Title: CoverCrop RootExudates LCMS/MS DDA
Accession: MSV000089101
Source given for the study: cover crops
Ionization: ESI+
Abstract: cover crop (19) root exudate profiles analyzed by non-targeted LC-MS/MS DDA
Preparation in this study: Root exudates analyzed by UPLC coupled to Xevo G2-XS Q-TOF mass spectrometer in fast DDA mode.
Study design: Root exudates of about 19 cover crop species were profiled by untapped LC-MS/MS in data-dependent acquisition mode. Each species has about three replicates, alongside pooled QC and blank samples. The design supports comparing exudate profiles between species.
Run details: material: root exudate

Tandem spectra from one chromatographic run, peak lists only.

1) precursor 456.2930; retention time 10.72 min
[220.9556 100]|[275.1132 72]|[117.0953 52]|[59.0478 46]|[138.9759 31]|[421.2189 30]|[167.0654 26]|[348.1232 23]|[388.1383 23]|[417.3564 23]|[133.0663 21]|[413.2954 21]|[372.2429 21]|[117.0880 20]

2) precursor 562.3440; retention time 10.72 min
[411.9492 100]|[401.2409 61]|[256.8862 52]|[322.3178 52]|[386.7151 48]|[285.1455 45]|[181.1645 44]|[77.0416 41]|[157.1274 39]|[354.2245 39]|[481.9889 39]|[62.9847 37]|[360.2238 37]|[445.1580 37]

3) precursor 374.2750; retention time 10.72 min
[261.1261 100]|[234.1654 87]|[326.3540 76]|[270.0615 45]|[273.1242 42]|[247.0369 40]|[262.0788 40]|[156.0496 37]|[221.9322 37]|[256.9499 37]|[293.2426 36]|[333.1491 36]|[80.9436 33]|[261.1754 33]

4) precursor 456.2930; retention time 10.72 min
[329.2131 100]|[115.0822 85]|[410.0855 66]|[439.3328 64]|[245.1228 62]|[295.1828 60]|[175.1338 57]|[209.0159 57]|[275.1077 55]|[138.0639 47]|[215.1123 47]|[238.8976 47]|[117.0913 45]|[222.0374 45]

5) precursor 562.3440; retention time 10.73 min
[522.2101 100]|[307.2342 90]|[513.9872 63]|[552.7656 60]|[239.0128 58]|[194.9545 56]|[505.2894 54]|[548.3329 52]|[237.0127 50]|[311.2428 50]|[349.1328 50]|[347.2039 46]|[481.9621 46]|[317.2218 44]

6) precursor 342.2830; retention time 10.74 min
[301.0777 100]|[289.2137 58]|[168.0737 55]|[206.2028 37]|[156.0896 36]|[203.0709 35]|[159.1156 34]|[81.0725 32]|[326.1748 30]|[155.0847 29]|[261.1265 29]|[225.0825 28]|[207.0840 28]|[218.1895 27]

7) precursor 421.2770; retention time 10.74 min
[374.3030 100]|[250.1787 99]|[375.3018 29]|[251.1890 24]|[281.1772 22]|[220.2217 20]|[263.1710 19]|[264.1545 19]|[191.1927 17]|[133.0860 14]|[264.1800 13]|[281.1868 12]|[282.1812 11]|[390.2988 11]

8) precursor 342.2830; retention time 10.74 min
[301.0783 100]|[260.2145 33]|[309.1307 32]|[302.0912 24]|[325.1953 22]|[227.1500 20]|[286.0941 20]|[325.2430 18]|[215.1332 16]|[342.2783 16]|[151.0737 15]|[269.1127 14]|[90.9856 13]|[169.1399 12]

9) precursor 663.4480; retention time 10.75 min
[225.0371 100]|[658.0669 88]|[239.2312 81]|[523.4808 75]|[155.0808 58]|[188.1012 56]|[192.0794 56]|[377.2719 54]|[550.2728 54]|[628.4413 52]|[638.2916 50]|[628.5193 46]|[645.4370 46]|[646.4595 46]

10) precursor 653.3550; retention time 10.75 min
[653.3641 100]|[609.3834 8]|[602.3861 6]|[382.1664 4]|[419.7547 4]|[109.1041 4]|[404.1917 4]|[374.2980 4]|[138.0850 3]|[527.4448 3]|[571.2851 3]|[188.9561 3]|[549.3613 2]|[487.3043 2]

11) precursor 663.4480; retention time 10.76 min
[314.2500 100]|[350.8944 64]|[540.2466 46]|[131.1277 41]|[177.1198 41]|[460.0880 41]|[541.9052 41]|[550.2031 39]|[565.4355 39]|[337.0009 38]|[484.2981 38]|[595.2599 38]|[248.2043 36]|[551.3173 36]

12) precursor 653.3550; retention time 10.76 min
[653.3644 100]|[572.3061 3]|[376.3056 3]|[147.0815 3]|[55.0530 2]|[158.0913 2]|[539.1727 2]|[603.2210 2]|[329.2722 2]|[613.2372 1]|[476.3466 1]|[638.7970 1]|[639.4405 1]|[439.1791 1]

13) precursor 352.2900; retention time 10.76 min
[109.1012 100]|[81.0725 49]|[95.0831 42]|[123.1189 32]|[95.0895 22]|[335.3034 18]|[173.1381 17]|[317.2831 16]|[149.1363 14]|[161.1336 13]|[131.0884 13]|[164.0870 13]|[135.1229 13]|[137.1016 12]

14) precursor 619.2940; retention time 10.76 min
[461.4814 100]|[496.7208 94]

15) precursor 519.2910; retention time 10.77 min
[438.1587 100]|[477.3342 51]|[248.1718 50]|[371.2860 45]|[391.2305 41]|[381.1036 38]|[437.3545 30]|[151.0405 28]|[250.8815 26]|[274.1431 26]|[397.1441 26]|[479.3264 25]|[254.9846 24]|[502.3002 23]

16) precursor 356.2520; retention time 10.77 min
[314.2508 100]|[99.9712 87]|[283.1881 81]|[339.2582 70]|[316.2526 60]|[188.9064 55]|[174.1280 53]|[181.1627 53]|[258.1326 53]|[189.0756 51]|[242.1918 51]|[356.2540 51]|[340.2321 47]|[188.1189 45]

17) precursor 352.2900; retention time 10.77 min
[95.0853 100]|[81.0715 79]|[121.1035 54]|[145.1094 43]|[335.2997 41]|[107.0842 40]|[100.1215 30]|[336.3185 28]|[109.1040 27]|[149.1289 26]|[81.0675 26]|[93.0731 26]|[135.1186 24]|[153.1296 20]

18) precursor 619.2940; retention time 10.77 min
[499.3783 100]|[503.8391 44]

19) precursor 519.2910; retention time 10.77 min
[438.1605 100]|[479.1699 36]|[462.8034 26]|[413.3114 26]|[479.2695 25]|[373.3053 24]|[501.3027 22]|[475.3239 20]|[397.1333 18]|[497.2990 18]|[441.1961 17]|[159.1250 15]|[460.2635 15]|[199.0311 13]

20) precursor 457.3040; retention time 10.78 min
[135.0443 100]|[419.2010 42]|[299.1655 38]|[439.3279 38]|[282.1646 30]|[161.1355 30]|[135.0514 29]|[121.1030 27]|[275.1097 25]|[109.1006 20]|[358.2868 19]|[413.3662 19]|[109.0683 18]|[376.3539 18]

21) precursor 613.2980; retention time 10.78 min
[487.2738 100]|[572.3066 20]|[459.2684 18]|[573.2928 15]|[488.2737 12]|[459.2999 10]|[415.2681 9]|[489.2676 9]|[572.2753 8]|[613.2990 8]|[528.2962 7]|[573.2463 7]|[141.1719 7]|[531.2783 5]

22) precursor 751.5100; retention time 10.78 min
[751.5005 100]|[729.4051 10]|[421.4698 8]|[505.2693 8]|[710.3707 7]|[663.3861 7]|[700.4062 7]|[533.8137 6]|[271.1573 6]|[598.4950 6]|[639.1541 6]|[737.0318 6]|[443.1281 5]|[735.2568 5]

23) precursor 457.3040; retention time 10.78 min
[135.0431 100]|[411.3326 44]|[239.1472 37]|[439.3189 35]|[93.0764 32]|[119.0913 32]|[267.2273 29]|[145.1058 28]|[177.0929 28]|[95.0901 27]|[393.3100 27]|[121.1091 27]|[353.2607 26]|[441.2373 26]

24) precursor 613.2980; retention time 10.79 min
[487.2709 100]|[572.2962 54]|[613.2964 33]|[488.2686 32]|[572.2745 28]|[459.2797 20]|[133.0894 15]|[485.2583 13]|[549.2727 13]|[450.2981 12]|[524.2332 12]|[443.2446 10]|[486.2445 10]|[531.2660 10]

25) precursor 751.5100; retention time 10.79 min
[751.5120 100]|[711.1333 3]|[392.1405 3]|[638.7918 2]|[501.7476 2]|[390.8573 2]|[712.3834 2]|[184.9432 2]|[408.0517 2]|[661.9142 2]|[711.4306 2]|[445.3206 2]|[684.2122 2]|[700.2940 2]

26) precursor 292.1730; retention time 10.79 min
[251.0431 100]|[251.0589 61]|[95.0529 29]|[153.0641 20]|[249.1534 18]|[235.1299 17]|[77.0441 16]|[220.1146 13]|[234.0474 12]|[211.0675 12]|[233.0346 12]|[275.1847 10]|[221.1232 10]|[215.0324 9]

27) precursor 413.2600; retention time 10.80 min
[373.2089 100]|[392.2622 80]|[373.2218 74]|[355.2813 67]|[376.1298 64]|[176.1561 60]|[345.1700 49]|[373.2403 45]|[298.2209 44]|[162.0552 38]|[356.2690 38]|[356.2850 38]|[177.0933 33]|[121.0698 31]

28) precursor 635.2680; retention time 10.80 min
[597.6898 100]|[558.8737 74]|[554.3454 62]|[245.1977 54]|[409.2680 50]|[194.0663 46]|[404.3378 46]|[513.2789 43]|[189.1363 40]|[549.4328 37]|[470.9362 35]|[512.9447 34]|[322.1248 33]|[543.2938 33]

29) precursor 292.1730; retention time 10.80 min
[251.0468 100]|[251.0572 96]|[152.0615 68]|[137.1355 67]|[171.0748 57]|[107.0891 56]|[250.1609 56]|[153.0718 49]|[249.1460 46]|[126.0975 44]|[168.9131 44]|[175.0239 43]|[249.1610 41]|[277.0828 40]

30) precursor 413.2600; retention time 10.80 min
[355.2883 100]|[373.2169 39]|[274.0182 33]|[355.1959 31]|[372.1897 20]|[90.9746 19]|[161.0972 19]|[355.1031 17]|[257.1730 17]|[331.8573 16]|[68.0509 16]|[189.0150 16]|[139.0047 15]|[149.1266 15]

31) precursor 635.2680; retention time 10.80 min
[555.0305 100]|[341.2246 86]|[208.1348 80]|[384.1255 77]|[443.3840 74]|[499.3625 71]|[555.2986 69]|[573.4032 69]|[386.1822 63]|[144.0748 60]|[309.1740 60]|[378.8612 60]|[571.8552 60]|[245.0700 57]

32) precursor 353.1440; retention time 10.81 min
[189.0193 100]|[254.8697 36]|[167.1479 35]|[312.2353 24]|[69.0742 21]|[254.8799 21]|[271.0890 19]|[250.0829 16]|[81.0724 16]|[240.0922 15]|[335.2088 15]|[80.9533 14]|[83.0873 14]|[100.0800 14]

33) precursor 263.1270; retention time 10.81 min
[208.1155 100]|[131.0157 86]|[231.1177 55]|[109.9997 52]|[182.0970 51]|[248.1382 49]|[151.9030 46]|[194.0953 46]|[235.1299 45]|[175.1496 40]|[221.0974 37]|[116.9381 36]|[207.1019 36]|[83.0904 32]

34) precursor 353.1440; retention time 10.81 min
[189.0153 100]|[271.1016 79]|[254.8785 22]|[265.1422 16]|[194.1095 15]|[307.1955 13]|[335.2323 13]|[131.0937 12]|[336.1825 11]|[193.1252 10]|[289.2107 10]|[191.1848 9]|[237.1128 9]|[94.0743 9]

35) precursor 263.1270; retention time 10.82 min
[249.0696 100]|[194.0963 80]|[208.1211 79]|[248.1340 62]|[96.0931 44]|[208.1100 43]|[91.0595 39]|[221.1241 38]|[187.1397 38]|[236.0545 37]|[222.1287 36]|[196.1172 34]|[95.0942 33]|[137.0995 32]

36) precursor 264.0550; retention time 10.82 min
[235.1401 100]|[249.0554 73]|[249.0670 55]|[223.9806 51]|[159.1256 40]|[207.0387 35]|[234.1333 33]|[220.1139 33]|[223.0519 30]|[196.9760 29]|[208.1090 28]|[250.1541 24]|[128.0527 23]|[181.0916 23]

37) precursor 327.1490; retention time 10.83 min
[310.1756 100]|[239.0982 39]|[267.1217 33]|[281.1411 25]|[311.1837 19]|[253.1017 18]|[239.0784 18]|[225.0822 17]|[254.1100 17]|[281.1282 16]|[240.0983 15]|[267.1092 12]|[118.0782 11]|[269.1411 9]

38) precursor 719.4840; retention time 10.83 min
[719.4802 100]|[312.1930 6]|[402.1492 4]|[382.3795 4]|[611.0823 4]|[703.3394 4]|[245.1133 3]|[442.3002 3]|[577.5333 3]|[682.4202 3]|[475.3102 3]|[679.4403 3]|[391.2181 3]|[374.2845 3]

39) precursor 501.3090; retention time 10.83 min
[379.1622 100]|[379.1777 45]|[501.3051 15]|[295.1758 14]|[380.1626 10]|[210.0450 10]|[403.2323 8]|[497.7263 5]|[474.3448 4]|[255.2403 4]|[284.2256 4]|[420.1962 4]|[484.2850 3]|[319.1611 3]

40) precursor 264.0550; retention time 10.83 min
[249.0616 100]|[208.1117 61]|[67.0603 57]|[155.0880 43]|[234.1262 43]|[153.9969 39]|[223.9765 37]|[234.1374 36]|[136.9361 34]|[149.0336 33]|[250.1403 30]|[207.1090 27]|[235.1395 26]|[194.1026 25]

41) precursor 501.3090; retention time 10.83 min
[379.1621 100]|[386.1873 6]|[420.1917 5]|[396.3336 5]|[145.0670 5]|[467.3065 4]|[467.9297 4]|[256.2328 4]|[389.2487 3]|[298.9586 3]|[336.9937 3]|[455.2993 3]|[397.1686 3]|[229.1483 3]

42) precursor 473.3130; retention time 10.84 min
[284.2463 100]|[189.0225 74]|[315.1558 68]|[329.8147 68]|[133.0728 67]|[456.2062 65]|[276.1411 61]|[96.9298 56]|[218.0620 48]|[261.9579 47]|[316.1618 45]|[141.1388 44]|[315.1689 44]|[264.2577 38]

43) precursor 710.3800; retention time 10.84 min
[281.0562 100]|[145.0806 80]|[173.1199 66]|[582.5721 61]|[419.4017 49]|[662.3959 49]|[692.5447 48]|[423.1231 46]|[626.9528 46]|[282.0546 44]|[404.1516 44]|[226.1605 39]|[627.8575 39]|[111.0412 38]

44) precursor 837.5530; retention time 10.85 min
[837.5493 100]|[385.1833 2]|[555.3676 2]|[705.4073 1]|[194.1163 1]|[692.0199 1]|[537.2408 1]|[552.0167 1]|[386.1917 1]|[653.3279 1]|[765.9061 1]|[621.3143 1]|[755.3939 1]|[528.7880 1]

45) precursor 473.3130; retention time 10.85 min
[303.9370 100]|[175.0704 73]|[315.1504 69]|[174.0744 68]|[194.0950 65]|[111.0873 63]|[162.9460 54]|[108.0368 51]|[283.2574 48]|[357.2192 38]|[437.3210 38]|[177.0080 37]|[255.1002 35]|[121.1066 34]

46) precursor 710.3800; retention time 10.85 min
[710.3892 100]|[435.2366 4]|[133.0878 3]|[556.2261 3]|[385.1642 3]|[634.3900 3]|[387.2184 2]|[533.9865 2]|[597.7352 2]|[520.8490 2]|[555.2751 2]|[653.2979 2]|[510.8565 2]|[512.0699 2]

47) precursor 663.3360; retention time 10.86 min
[663.3363 100]|[105.0707 14]|[528.4761 2]|[570.2975 2]|[385.1778 2]|[565.2605 2]|[389.1988 2]|[646.3820 2]|[615.3967 2]|[538.2755 2]|[202.1568 1]|[334.1357 1]|[633.3593 1]|[89.0630 1]

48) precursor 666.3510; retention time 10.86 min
[265.1374 100]|[312.1215 47]|[426.8827 38]|[385.1685 37]|[568.1886 37]|[544.9459 34]|[568.4020 33]|[585.7720 33]|[427.7369 32]|[626.0381 32]|[614.3226 30]|[581.8534 29]|[446.1636 28]|[371.2234 27]

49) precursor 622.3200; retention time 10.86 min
[622.3262 100]|[199.1568 8]|[353.1882 7]|[226.1327 6]|[272.1598 5]|[175.0756 5]|[592.8367 4]|[461.1333 3]|[242.1760 3]|[177.1214 3]|[300.2061 3]|[544.3995 3]|[563.2166 3]|[339.0793 3]

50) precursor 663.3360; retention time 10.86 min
[663.3386 100]|[474.2677 2]|[661.0241 1]|[386.3529 1]|[520.1867 1]|[360.3338 1]|[525.2880 1]|[385.2017 1]|[327.1495 1]|[409.2101 1]|[504.1045 1]|[486.7552 1]|[396.2549 1]|[628.1697 1]

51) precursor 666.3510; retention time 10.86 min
[385.1815 100]|[649.6508 54]|[204.1116 31]|[532.3386 30]|[155.0701 29]|[569.2856 29]|[655.3469 26]|[430.4599 25]|[586.0806 25]|[471.2965 25]|[555.2078 24]|[332.1561 23]|[273.1491 22]|[147.0042 21]

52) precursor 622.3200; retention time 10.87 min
[303.0844 100]|[566.1473 100]|[414.0367 89]|[145.0759 86]|[432.2105 84]|[490.7335 82]|[455.8713 77]|[562.2957 68]|[536.1604 64]|[610.5684 64]|[238.1000 61]|[618.9120 59]|[319.8441 57]|[375.6979 52]

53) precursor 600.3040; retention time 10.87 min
[112.8999 100]|[319.1964 98]|[271.1746 80]|[141.0933 78]|[385.1840 78]|[250.1694 75]|[272.1609 73]|[221.1519 69]|[548.2974 63]|[550.5909 63]|[452.2755 61]|[375.1926 57]|[392.2003 57]|[123.9385 51]

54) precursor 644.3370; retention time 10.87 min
[582.8220 100]|[441.2295 91]|[555.3621 67]|[385.1769 62]|[457.3804 62]|[450.2798 59]|[459.2893 57]|[354.9857 48]|[465.2915 48]|[595.3394 48]|[605.1847 45]|[199.1316 43]|[447.2812 43]|[536.2977 43]

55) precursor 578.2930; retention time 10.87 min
[301.0788 100]|[440.1552 44]|[187.0944 42]|[323.8029 38]|[546.8095 37]|[248.1430 32]|[273.1640 30]|[362.1855 30]|[420.2798 30]|[269.1396 28]|[383.2974 28]|[403.1529 28]|[140.0651 27]|[332.7710 27]

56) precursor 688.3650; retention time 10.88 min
[540.0554 100]|[474.1671 93]|[580.7753 93]|[177.1127 88]|[648.3907 86]|[205.1508 83]|[385.1778 79]|[448.1445 74]|[527.6575 74]|[565.0150 71]|[474.3703 69]|[397.1304 67]|[232.1566 57]|[443.9945 57]

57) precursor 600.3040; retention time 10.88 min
[385.1857 100]|[133.0859 60]|[386.1797 43]|[319.0188 41]|[497.1539 39]|[473.2073 38]|[502.2737 36]|[347.9329 35]|[396.9240 35]|[428.2102 34]|[115.0781 32]|[339.2964 32]|[175.1325 31]|[328.0653 30]

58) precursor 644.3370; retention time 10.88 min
[622.0754 100]|[432.2425 68]|[385.1991 56]|[581.8466 55]|[478.8265 53]|[521.8618 47]|[331.0898 42]|[135.0812 39]|[197.0465 39]|[461.5316 39]|[351.0476 37]|[605.5258 37]|[117.0913 34]|[355.7963 34]

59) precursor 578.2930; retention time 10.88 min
[295.2724 100]|[209.1438 92]|[348.2708 87]|[242.9489 79]|[493.1976 79]|[385.1656 74]|[385.1782 74]|[274.1411 72]|[312.2690 69]|[143.0901 67]|[249.0328 67]|[557.4340 67]|[208.1319 62]|[309.1590 62]

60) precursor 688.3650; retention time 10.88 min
[649.0636 100]|[267.1781 94]|[671.5203 78]|[439.3306 68]|[191.1246 66]|[670.4548 64]|[504.3350 62]|[589.0949 62]|[443.1484 58]|[666.8649 56]|[504.9323 54]|[512.5711 50]|[105.0687 48]|[265.1322 48]

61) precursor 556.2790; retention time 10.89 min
[386.1863 100]|[515.3153 58]|[117.0973 52]|[206.0421 52]|[342.3688 52]|[385.1744 49]|[416.3340 40]|[517.0227 38]|[295.1769 35]|[389.1536 35]|[512.2117 33]|[428.2093 32]|[548.2830 32]|[323.3226 30]

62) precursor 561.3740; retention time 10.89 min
[457.3519 100]|[438.1782 63]|[439.8100 62]|[515.3018 59]|[385.1694 49]|[552.3249 49]|[154.0530 33]|[133.0911 30]|[439.1799 30]|[521.3137 30]|[274.1201 29]|[393.1901 27]|[393.3091 27]|[457.3210 27]

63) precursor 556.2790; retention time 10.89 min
[200.1114 100]|[441.2292 62]|[428.2117 44]|[283.2769 42]|[133.0775 36]|[512.2304 36]|[426.2705 34]|[479.3378 33]|[295.1719 29]|[513.3201 29]|[352.3744 28]|[383.3858 28]|[385.1695 28]|[343.1006 27]

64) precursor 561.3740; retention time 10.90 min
[438.1741 100]|[439.8170 67]|[521.1999 60]|[275.1434 50]|[453.1685 38]|[385.1842 27]|[242.1306 26]|[384.3399 24]|[455.1013 24]|[543.9971 24]|[390.3351 23]|[439.7945 23]|[501.1869 23]|[129.0541 22]

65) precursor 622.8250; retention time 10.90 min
[622.8295 100]|[123.0829 11]|[449.3484 8]|[227.1894 8]|[166.1339 7]|[251.0504 5]|[583.0453 5]|[192.0686 5]|[359.2078 5]|[367.1827 5]|[577.3491 5]|[301.0811 5]|[592.3701 4]|[617.3640 4]

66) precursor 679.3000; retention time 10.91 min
[561.3557 100]|[333.1217 70]|[291.1625 49]|[595.3808 47]|[419.2895 45]|[221.9022 44]|[597.3129 41]|[255.7908 38]|[383.2339 38]|[388.1727 37]|[640.1036 36]|[521.8922 34]|[667.3893 34]|[470.9224 33]

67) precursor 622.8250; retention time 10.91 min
[587.4023 100]|[621.2112 98]|[385.1767 93]|[263.1791 82]|[165.1111 74]|[382.3054 69]|[155.0900 67]|[293.7364 61]|[544.4081 61]|[223.2015 59]|[473.2425 59]|[498.0749 56]|[537.8581 56]|[540.4553 56]

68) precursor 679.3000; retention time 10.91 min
[364.2925 100]|[384.2130 70]|[64.9790 69]|[521.8475 61]|[542.5822 59]|[385.1847 47]|[464.3710 44]|[483.3109 42]|[318.1827 41]|[621.2910 41]|[637.8790 39]|[667.3237 37]|[413.1295 36]|[439.2476 36]

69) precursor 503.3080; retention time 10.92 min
[503.3130 100]|[467.3009 26]|[380.1724 24]|[381.1666 18]|[495.2564 17]|[211.0854 17]|[379.1568 16]|[380.1547 16]|[501.4386 13]|[415.0821 9]|[191.1420 9]|[296.1731 9]|[411.1048 8]|[463.2329 8]

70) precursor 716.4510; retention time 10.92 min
[699.4777 100]|[654.0783 76]|[579.3003 75]|[602.0222 61]|[133.0923 56]|[657.3746 56]|[459.2910 47]|[534.3549 46]|[632.2889 46]|[682.0754 44]|[578.3194 42]|[682.8705 42]|[217.1752 41]|[589.8823 41]

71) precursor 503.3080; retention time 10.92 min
[467.3106 100]|[380.1649 48]|[175.1163 45]|[462.3026 41]|[146.0444 35]|[295.1845 27]|[396.9566 25]|[185.1329 24]|[244.0778 23]|[435.3022 21]|[301.1170 20]|[400.1776 20]|[417.1178 19]|[183.0900 19]

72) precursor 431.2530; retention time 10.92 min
[385.7165 100]|[391.2173 76]|[344.9429 74]|[179.1824 59]|[306.1082 59]|[126.0954 52]|[139.0743 41]|[350.2486 41]|[89.0666 38]|[323.1703 38]|[159.0041 36]|[247.0154 36]|[283.1668 36]|[286.9296 36]

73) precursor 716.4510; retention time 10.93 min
[716.4598 100]|[265.1109 6]|[573.3702 5]|[522.7438 4]|[221.1395 3]|[707.6193 3]|[679.8452 3]|[223.1775 3]|[509.1645 3]|[227.1265 2]|[498.2336 2]|[700.5262 2]|[265.0523 2]|[410.8622 2]

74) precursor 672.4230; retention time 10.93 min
[71.0875 100]|[98.9212 82]|[396.1205 81]|[484.2197 75]|[354.2184 65]|[330.1471 57]|[371.2287 57]|[623.7673 51]|[171.0920 49]|[613.3478 47]|[666.3961 47]|[196.9928 44]|[192.1810 38]|[225.1234 38]

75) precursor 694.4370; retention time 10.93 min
[694.4328 100]|[184.0730 26]|[548.6655 6]|[666.8720 6]|[562.4087 5]|[609.8935 4]|[175.1297 3]|[576.1266 3]|[680.4254 3]|[554.9474 3]|[656.7928 3]|[473.1529 3]|[569.8787 3]|[649.4222 3]

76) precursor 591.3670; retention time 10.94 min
[489.4261 100]|[312.1267 77]|[533.8295 68]|[242.2978 53]|[349.1188 53]|[291.9983 51]|[280.1351 49]|[479.1190 46]|[583.3105 46]|[350.8196 44]|[421.2227 44]|[509.8207 44]|[456.2863 42]|[149.0941 40]

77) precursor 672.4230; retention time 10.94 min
[133.0848 100]|[485.1386 84]|[642.2685 84]|[335.2449 55]|[386.1767 53]|[655.4144 53]|[359.2289 52]|[611.5529 44]|[553.3533 42]|[657.3829 39]|[224.1802 38]|[573.4333 38]|[479.2516 36]|[485.1140 34]

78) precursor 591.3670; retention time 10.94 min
[498.2565 100]|[388.1322 84]|[335.9742 64]|[260.1335 59]|[184.8896 53]|[267.1335 44]|[565.0523 41]|[131.1048 37]|[574.5462 37]|[487.3642 34]|[545.2405 34]|[580.2635 34]|[267.1148 33]|[320.1297 33]

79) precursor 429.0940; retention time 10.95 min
[317.1326 100]|[390.2633 85]|[99.1236 55]|[389.2090 51]|[248.0938 41]|[354.2513 39]|[244.1380 38]|[331.1633 36]|[168.1319 35]|[302.1487 35]|[195.8807 32]|[232.1647 32]|[189.0545 31]|[365.3018 30]

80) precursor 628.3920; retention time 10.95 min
[481.3376 100]|[89.0627 78]|[85.0696 72]|[509.3426 68]|[567.2662 59]|[587.8303 53]|[403.3092 51]|[327.1589 50]|[473.3555 47]|[353.2115 40]|[560.6761 40]|[343.1391 38]|[406.2316 38]|[420.2503 38]

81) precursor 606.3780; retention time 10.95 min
[459.0380 100]|[283.2755 84]|[571.3708 60]|[603.9993 44]|[496.4630 42]|[253.2517 41]|[461.9362 41]|[447.3033 40]|[527.3595 38]|[421.1531 37]|[567.3544 34]|[598.3079 34]|[378.2980 33]|[413.0976 33]

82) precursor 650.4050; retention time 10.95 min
[639.8186 100]|[497.0998 76]|[318.8111 58]|[641.1899 52]|[111.0438 49]|[536.9302 49]|[621.3437 46]|[447.5052 42]|[270.2090 39]|[379.2512 39]|[397.2477 39]|[537.2999 39]|[591.3974 39]|[551.4208 37]

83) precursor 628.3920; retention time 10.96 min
[411.2730 100]|[569.3397 92]|[495.2663 90]|[367.2165 79]|[550.2762 77]|[491.3235 64]|[280.2318 61]|[449.3117 49]|[462.3026 49]|[610.5232 49]|[299.1685 46]|[283.1828 44]|[527.3492 44]|[595.3580 43]

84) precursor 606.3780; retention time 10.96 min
[457.2432 100]|[209.1331 57]|[458.8457 47]|[300.1491 43]|[115.0769 42]|[210.0921 39]|[146.1126 38]|[338.9049 38]|[559.0326 37]|[588.5139 34]|[247.0109 33]|[484.1612 33]|[439.2038 32]|[360.1054 30]

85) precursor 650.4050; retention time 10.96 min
[485.7868 100]|[495.2752 90]|[101.0958 58]|[586.3152 48]|[59.0499 47]|[525.0916 47]|[435.8603 44]|[270.0660 41]|[580.2035 40]|[456.2889 36]|[173.0912 34]|[224.2375 34]|[305.2556 34]|[319.1825 33]

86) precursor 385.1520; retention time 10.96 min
[109.1094 100]|[344.0185 45]|[70.0650 40]|[281.3460 39]|[302.9691 38]|[279.9444 36]|[223.1025 34]|[328.9762 32]|[345.2386 31]|[95.0891 29]|[212.0684 29]|[344.0327 29]|[350.8045 29]|[245.1154 27]

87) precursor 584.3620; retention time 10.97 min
[302.0837 100]|[543.1481 100]|[573.8965 90]|[69.0787 83]|[539.2792 77]|[85.1038 73]|[189.1657 68]|[445.3086 62]|[566.4803 62]|[137.1064 58]|[294.1457 57]|[538.3401 57]|[116.0487 55]|[155.1450 50]

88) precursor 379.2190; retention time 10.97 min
[297.2436 100]|[297.2300 33]|[298.2416 14]|[294.0932 6]|[322.1848 4]|[122.9887 3]|[123.1082 3]|[136.9994 3]|[147.0836 3]|[150.0655 3]|[298.2286 3]|[339.2411 3]|[295.0429 2]|[338.2563 2]

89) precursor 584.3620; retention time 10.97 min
[278.2625 100]|[117.0849 95]|[414.1379 85]|[263.1438 80]|[294.1800 73]|[544.3067 73]|[95.0879 71]|[506.2088 68]|[548.4623 68]|[302.0813 66]|[71.0850 63]|[133.0771 61]|[371.8625 61]|[469.3045 59]

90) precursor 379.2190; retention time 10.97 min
[297.2366 100]|[316.1553 6]|[298.2522 5]|[338.2465 4]|[238.0038 4]|[298.2403 4]|[298.2142 3]|[164.0786 3]|[176.0605 2]|[145.0146 2]|[341.7556 2]|[195.1745 2]|[339.1407 2]|[153.0944 2]

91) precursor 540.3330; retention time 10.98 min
[386.3568 100]|[458.1815 95]|[116.0669 89]|[117.0881 84]|[285.2705 77]|[485.2453 75]|[431.1885 73]|[121.0723 70]|[179.9990 68]|[161.9953 66]|[323.9120 66]|[97.1012 55]|[128.1081 52]|[133.0846 50]
